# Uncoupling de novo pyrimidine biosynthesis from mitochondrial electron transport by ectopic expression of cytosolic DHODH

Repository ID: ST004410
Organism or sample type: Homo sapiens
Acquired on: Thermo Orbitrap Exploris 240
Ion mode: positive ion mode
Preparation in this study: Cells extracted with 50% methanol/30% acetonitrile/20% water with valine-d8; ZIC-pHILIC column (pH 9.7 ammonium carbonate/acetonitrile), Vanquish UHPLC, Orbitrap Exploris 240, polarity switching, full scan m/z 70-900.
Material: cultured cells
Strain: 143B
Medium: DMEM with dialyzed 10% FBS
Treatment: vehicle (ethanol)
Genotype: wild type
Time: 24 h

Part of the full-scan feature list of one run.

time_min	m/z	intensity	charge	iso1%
10.00	688.056	1.3e5	-	-
10.02	775.641	2.0e5	-	-
10.02	775.570	1.8e5	-	-
10.02	834.843	1.3e5	-	-
10.02	262.888	9.7e4	-	-
10.03	444.032	7.2e5	1	11
10.03	705.223	2.3e5	-	-
10.03	723.798	2.3e5	-	-
10.03	723.665	1.8e5	-	-
10.03	819.348	1.6e5	-	-
10.03	387.948	9.8e4	-	-
10.03	845.298	7.8e4	-	-
10.03	776.879	7.5e4	-	-
10.03	769.517	7.1e4	-	-
10.07	776.955	1.3e5	-	-
10.07	210.061	9.8e4	-	-
10.07	274.041	9.5e4	-	-
10.07	466.880	7.4e4	-	-
10.08	289.981	8.9e5	1	9
10.08	215.016	7.7e5	1	7
10.08	387.958	2.5e5	-	-
10.08	290.978	2.0e5	-	-
10.08	466.014	1.3e5	-	-
10.08	333.003	1.1e5	-	-
10.08	346.931	9.1e4	-	-
10.08	272.008	8.8e4	-	-
10.08	265.981	8.4e4	-	-
10.10	331.007	2.4e5	-	-
10.10	723.865	2.1e5	-	-
10.10	256.030	1.7e5	-	-
10.10	310.009	1.3e5	-	-
10.10	440.981	9.8e4	-	-
10.11	243.026	2.0e5	-	-
10.11	857.571	1.8e5	-	-
10.11	739.699	1.3e5	-	-
10.11	306.181	1.3e5	-	-
10.11	404.024	1.0e5	-	-
10.11	225.016	9.8e4	-	-
10.11	389.953	8.6e4	-	-
10.11	819.449	8.1e4	-	-
10.11	314.964	7.2e4	-	-
10.13	236.998	3.2e5	-	-
10.13	362.985	2.4e5	-	-
10.13	834.920	2.1e5	-	-
10.13	704.973	1.3e5	-	-
10.14	705.140	2.2e5	-	-
10.14	723.999	1.3e5	-	-
10.14	704.889	8.1e4	-	-
10.16	769.152	1.8e5	-	-
10.16	678.561	1.1e5	-	-
10.16	628.067	8.9e4	-	-
10.16	311.963	7.4e4	-	-
10.17	185.128	5.8e5	-	-
10.17	723.732	1.6e5	3	87
10.17	845.370	8.7e4	-	-
10.17	739.762	7.4e4	-	-
10.19	606.085	3.0e5	1	19
10.19	857.871	7.7e4	-	-
10.21	505.974	8.0e5	1	12
10.21	505.962	2.9e5	-	-
10.21	527.956	1.7e5	-	-
10.21	835.151	1.5e5	-	-
10.21	739.636	1.5e5	-	-
10.21	769.425	1.2e5	-	-
10.21	659.956	1.2e5	-	-
10.21	845.154	1.1e5	-	-
10.21	723.598	1.1e5	-	-
10.21	521.938	7.7e4	-	-
10.21	112.051	7.4e4	-	-
10.21	384.967	7.0e4	-	-
10.22	788.945	1.1e5	-	-
10.22	846.065	1.0e5	-	-
10.22	527.943	9.5e4	-	-
10.22	835.228	9.2e4	-	-
10.24	189.160	7.4e5	1	10
10.24	769.061	2.0e5	-	-
10.24	185.630	1.3e5	-	-
10.24	603.938	9.1e4	-	-
10.25	341.003	3.9e5	-	-
10.25	769.243	2.6e5	-	-
10.25	788.878	1.9e5	-	-
10.25	357.250	1.8e5	-	-
10.25	845.967	7.7e4	-	-
10.27	739.511	1.1e5	-	-
10.28	705.557	8.8e4	-	-
10.28	739.824	8.6e4	-	-
10.30	882.879	1.3e5	-	-
10.30	179.128	9.6e4	-	-
10.30	306.093	8.4e4	-	-
10.32	769.334	1.6e5	-	-
10.32	768.878	1.0e5	-	-
10.32	835.306	9.6e4	-	-
10.33	705.056	1.9e5	-	-
10.33	845.084	1.4e5	-	-
10.35	705.307	1.6e5	-	-
10.35	768.970	1.1e5	-	-
10.36	456.968	1.1e5	-	-
10.38	434.986	2.5e5	-	-
10.38	789.012	1.6e5	-	-
10.38	218.984	1.2e5	-	-
10.38	178.059	9.1e4	-	-
10.39	705.391	1.8e5	-	-
10.39	424.102	1.6e5	-	-
10.39	824.090	8.8e4	-	-
10.39	203.007	8.1e4	-	-
10.41	835.152	7.2e4	-	-
10.43	241.155	4.0e5	1	12
10.43	262.907	3.9e5	-	-
10.43	142.948	3.5e5	-	-
10.43	243.158	3.4e5	2	20
10.43	111.055	3.3e5	-	-
10.43	108.056	2.8e5	-	-
10.43	164.930	1.5e5	-	-
10.43	240.925	1.2e5	-	-
10.43	789.146	1.2e5	-	-
10.43	388.254	1.1e5	-	-
10.43	845.441	9.9e4	-	-
10.43	213.639	9.7e4	-	-
10.43	332.186	9.0e4	-	-
10.43	882.594	8.9e4	-	-
10.43	115.964	8.2e4	-	-
10.43	236.957	7.4e4	-	-
10.43	313.176	7.3e4	-	-
10.43	251.185	7.2e4	-	-
10.44	788.745	8.9e4	-	-
10.46	253.023	1.9e5	-	-
10.46	137.073	1.9e5	-	-
10.46	156.080	1.2e5	-	-
10.46	777.418	8.5e4	-	-
10.47	309.973	1.0e5	-	-
10.49	110.071	5.2e5	-	-
10.49	155.079	1.3e5	-	-
10.49	818.848	7.8e4	-	-
10.49	882.521	7.7e4	-	-
10.50	146.165	3.0e5	-	-
10.50	788.811	1.4e5	-	-
10.50	331.043	1.3e5	-	-
10.50	275.038	1.2e5	-	-
10.50	373.015	1.1e5	-	-
10.50	177.061	1.1e5	-	-
10.50	769.517	1.1e5	-	-
10.52	115.087	1.0e6	1	6
10.52	70.065	2.8e5	-	-
10.52	344.185	2.0e5	-	-
10.52	817.227	8.8e4	-	-
10.52	298.186	8.1e4	-	-
10.53	845.371	1.1e5	-	-
10.53	705.557	9.1e4	-	-
10.55	768.969	1.4e5	-	-
10.55	428.276	9.3e4	-	-
10.55	776.955	9.2e4	-	-
10.57	735.114	1.6e5	-	-
10.57	789.212	1.4e5	-	-
10.57	220.133	1.3e5	-	-
10.57	882.951	9.6e4	-	-
10.57	626.009	7.5e4	-	-
10.58	713.132	3.0e5	1	26
10.58	845.155	9.9e4	-	-
10.58	845.227	9.3e4	-	-
10.60	603.024	1.1e6	1	18
10.60	656.088	1.4e5	-	-
10.60	739.762	1.3e5	-	-
10.60	882.736	1.3e5	-	-
10.60	834.920	1.1e5	-	-
10.60	739.699	7.4e4	-	-
10.61	625.006	3.0e5	-	-
10.61	626.100	1.2e5	-	-
10.61	775.642	1.0e5	-	-
10.63	581.042	6.1e5	1	16
10.63	422.036	5.2e5	1	12
10.63	66.452	1.9e5	-	-
10.63	769.425	1.5e5	-	-
10.63	845.084	1.4e5	-	-
10.63	882.664	1.3e5	-	-
10.63	777.341	1.2e5	-	-
10.63	704.889	7.8e4	-	-
10.63	158.081	7.4e4	-	-
10.64	757.006	1.4e5	-	-
10.64	845.299	8.8e4	-	-
10.66	545.968	1.8e5	-	-
10.66	882.808	1.2e5	-	-
10.66	562.994	1.1e5	-	-
10.66	780.309	1.0e5	-	-
10.66	581.005	8.7e4	-	-
10.66	852.428	7.9e4	-	-
10.67	545.980	8.7e5	1	12
10.67	196.118	7.8e5	1	9
10.67	563.978	4.6e5	1	21
10.67	161.128	4.5e5	-	-
10.67	561.944	2.4e5	-	-
10.67	775.355	1.5e5	-	-
10.67	643.944	1.3e5	-	-
10.67	778.989	8.5e4	-	-
10.67	583.926	7.8e4	-	-
10.69	567.962	2.1e5	-	-
10.69	209.033	1.1e5	-	-
10.69	596.945	9.9e4	1	61
10.69	585.960	8.4e4	-	-
10.71	699.963	1.4e5	-	-
10.71	739.825	1.1e5	-	-
10.74	138.068	1.1e5	-	-
10.74	104.107	8.1e4	-	-
10.75	721.946	8.8e4	-	-
10.75	842.286	8.0e4	-	-
10.77	137.074	1.2e5	-	-
10.77	813.867	1.0e5	-	-
10.77	390.959	9.4e4	-	-
10.77	778.306	8.5e4	-	-
10.78	178.059	9.1e4	-	-
10.81	255.018	8.9e4	-	-
10.83	780.221	8.6e4	-	-
10.83	778.262	8.6e4	-	-
10.85	164.930	1.6e5	-	-
10.85	852.479	8.1e4	-	-
10.86	778.393	1.4e5	-	-
10.86	882.808	9.6e4	-	-
10.86	860.623	7.6e4	-	-
10.86	217.950	7.5e4	-	-
10.88	262.907	1.8e5	-	-
10.88	203.007	8.9e4	-	-
10.88	309.973	8.7e4	-	-
10.88	420.970	7.6e4	-	-
10.89	142.948	3.1e5	-	-
10.89	715.061	8.3e4	-	-
10.89	813.638	7.1e4	-	-
10.92	857.370	7.4e4	-	-
10.96	137.075	8.5e4	-	-
10.96	813.730	7.5e4	-	-
10.97	852.285	8.7e4	-	-
10.99	830.902	1.4e5	-	-
10.99	216.632	1.0e5	-	-
10.99	128.954	8.4e4	-	-
10.99	830.500	8.4e4	-	-
11.00	831.102	1.5e5	-	-
11.00	813.958	1.4e5	-	-
11.00	139.018	1.2e5	-	-
11.00	242.917	1.1e5	-	-
11.02	340.894	1.7e5	-	-
11.03	111.055	4.2e5	-	-
11.03	108.056	3.1e5	-	-
11.03	97.040	2.0e5	-	-
11.03	156.991	1.4e5	-	-
11.03	830.701	1.3e5	-	-
11.03	831.303	1.1e5	-	-
11.03	834.694	1.0e5	-	-
11.03	115.964	7.9e4	-	-
11.03	860.813	7.8e4	-	-
11.05	318.912	1.2e5	-	-
11.05	894.851	8.4e4	-	-
11.05	775.284	7.3e4	-	-
11.06	418.881	1.2e5	-	-
11.06	813.547	1.0e5	-	-
11.08	220.935	6.2e5	-	-
11.08	842.203	7.9e4	-	-
11.08	834.895	7.8e4	-	-
11.08	572.863	7.4e4	-	-
11.10	194.085	1.2e6	-	-
11.10	374.917	4.2e5	-	-
11.10	396.899	2.4e5	-	-
11.10	852.479	7.2e4	-	-
11.11	550.882	9.3e4	-	-
11.13	775.498	8.2e4	-	-
11.13	815.776	7.5e4	-	-
11.13	897.252	7.4e4	-	-
11.14	779.520	1.2e5	-	-
11.14	813.729	9.2e4	-	-
11.14	714.393	9.0e4	-	-
11.14	255.098	8.9e4	-	-
11.14	895.101	8.8e4	-	-
11.14	854.430	7.8e4	-	-
11.14	821.550	7.1e4	-	-
11.16	778.481	1.7e5	-	-
11.16	852.287	1.6e5	-	-
11.16	813.774	1.3e5	-	-
11.17	896.900	1.0e5	-	-
11.17	786.049	1.0e5	-	-
11.17	723.865	9.7e4	-	-
11.17	157.074	9.4e4	-	-
11.19	841.785	2.6e5	-	-
11.19	854.241	1.4e5	-	-
11.19	745.291	1.1e5	-	-
11.19	813.501	1.0e5	-	-
11.19	555.147	7.8e4	-	-
11.21	366.041	2.0e5	-	-
11.21	665.129	1.4e5	-	-
11.21	813.593	1.4e5	-	-
11.21	213.095	1.2e5	-	-
11.22	367.135	6.4e5	1	16
11.22	468.183	6.0e5	-	-
11.22	147.115	2.2e5	-	-
11.22	841.701	2.1e5	-	-
11.22	360.033	1.8e5	-	-
11.22	520.023	1.4e5	-	-
11.22	897.001	1.3e5	-	-
11.22	225.196	1.2e5	-	-
11.22	276.071	1.0e5	-	-
11.22	815.638	9.1e4	-	-
11.22	147.109	8.4e4	-	-
11.24	304.066	3.3e5	-	-
11.24	644.147	2.4e5	-	-
11.24	841.618	1.7e5	2	66
11.24	542.005	1.5e5	-	-
11.24	257.153	1.3e5	-	-
11.24	286.056	9.7e4	-	-
11.24	860.430	8.9e4	-	-
11.24	346.062	8.6e4	-	-
11.24	490.165	7.1e4	-	-
11.24	857.568	7.0e4	-	-
11.25	191.077	2.3e5	-	-
11.25	852.381	2.2e5	-	-
11.25	666.130	2.1e5	1	48
11.25	778.350	1.5e5	-	-
11.25	785.830	9.0e4	-	-
11.25	833.281	8.9e4	-	-
11.25	815.593	8.7e4	-	-
11.25	258.061	7.7e4	-	-
11.25	779.430	7.1e4	-	-
11.27	146.165	9.7e5	1	6
11.27	84.081	7.8e5	-	-
11.27	188.176	4.3e5	-	-
11.27	72.081	2.5e5	-	-
11.27	469.183	1.9e5	-	-
11.27	714.811	1.8e5	-	-
11.27	340.190	1.5e5	-	-
11.27	89.107	1.3e5	-	-
11.27	129.102	1.2e5	-	-
11.27	786.867	1.2e5	-	-
11.27	776.955	9.5e4	-	-
11.27	823.954	8.4e4	-	-
11.27	895.000	7.9e4	-	-
11.28	813.638	1.6e5	-	-
11.28	102.091	1.5e5	-	-
11.28	895.050	1.5e5	-	-
11.28	645.147	1.4e5	-	-
11.28	158.165	1.3e5	-	-
11.28	896.950	1.1e5	-	-
11.28	894.801	1.1e5	-	-
11.28	852.622	1.1e5	-	-
11.28	226.086	1.0e5	-	-
11.28	99.092	1.0e5	-	-
11.28	777.264	9.9e4	-	-
11.28	780.263	8.6e4	-	-
11.28	786.821	8.0e4	-	-
11.30	894.749	2.0e5	-	-
11.30	148.110	1.1e5	-	-
11.30	852.430	1.0e5	-	-
11.30	240.144	9.5e4	-	-
11.30	491.165	9.4e4	-	-
11.30	817.135	7.6e4	-	-
11.31	897.152	1.3e5	-	-
11.31	841.535	1.1e5	-	-
11.31	147.116	9.9e4	-	-
11.31	218.186	8.2e4	-	-
11.33	169.095	3.8e5	-	-
11.33	128.071	2.0e5	-	-
11.33	212.090	1.3e5	-	-
11.33	778.219	1.1e5	-	-
11.33	289.054	1.1e5	-	-
11.33	777.032	1.0e5	-	-
11.33	213.095	9.8e4	-	-
11.33	852.143	9.6e4	-	-
11.33	191.103	8.5e4	-	-
11.33	852.190	8.4e4	3	169
11.34	465.018	1.2e5	-	-
11.34	692.484	7.5e4	-	-
11.36	345.059	8.7e5	-	-
11.36	367.041	2.7e5	-	-
11.36	355.155	2.2e5	-	-
11.36	367.165	9.9e4	-	-
11.36	882.879	8.3e4	-	-
11.38	521.023	4.1e5	-	-
11.38	323.076	2.8e5	-	-
11.38	543.005	1.9e5	-	-
11.38	894.701	1.6e5	-	-
11.38	821.640	1.0e5	-	-
11.38	675.005	9.0e4	-	-
11.38	854.288	8.7e4	-	-
11.39	499.041	5.3e5	-	-
11.39	813.775	1.1e5	-	-
11.39	361.024	9.7e4	-	-
11.39	778.263	8.9e4	-	-
11.39	778.524	8.6e4	-	-
11.39	779.790	8.2e4	-	-
11.39	852.478	7.7e4	-	-
11.41	696.988	1.3e5	-	-
11.41	852.335	1.3e5	-	-
11.41	721.338	1.0e5	-	-
11.41	813.820	9.5e4	-	-
11.41	779.520	9.2e4	-	-
11.41	854.191	8.7e4	-	-
11.41	396.332	7.9e4	-	-
11.41	521.011	7.0e4	-	-
11.42	882.736	1.0e5	-	-
11.42	842.204	7.5e4	-	-
11.44	142.948	1.6e5	-	-
11.44	852.239	1.3e5	-	-
11.44	340.894	1.1e5	-	-
11.44	318.912	1.1e5	-	-
11.44	778.175	7.2e4	-	-
11.45	854.334	8.1e4	-	-
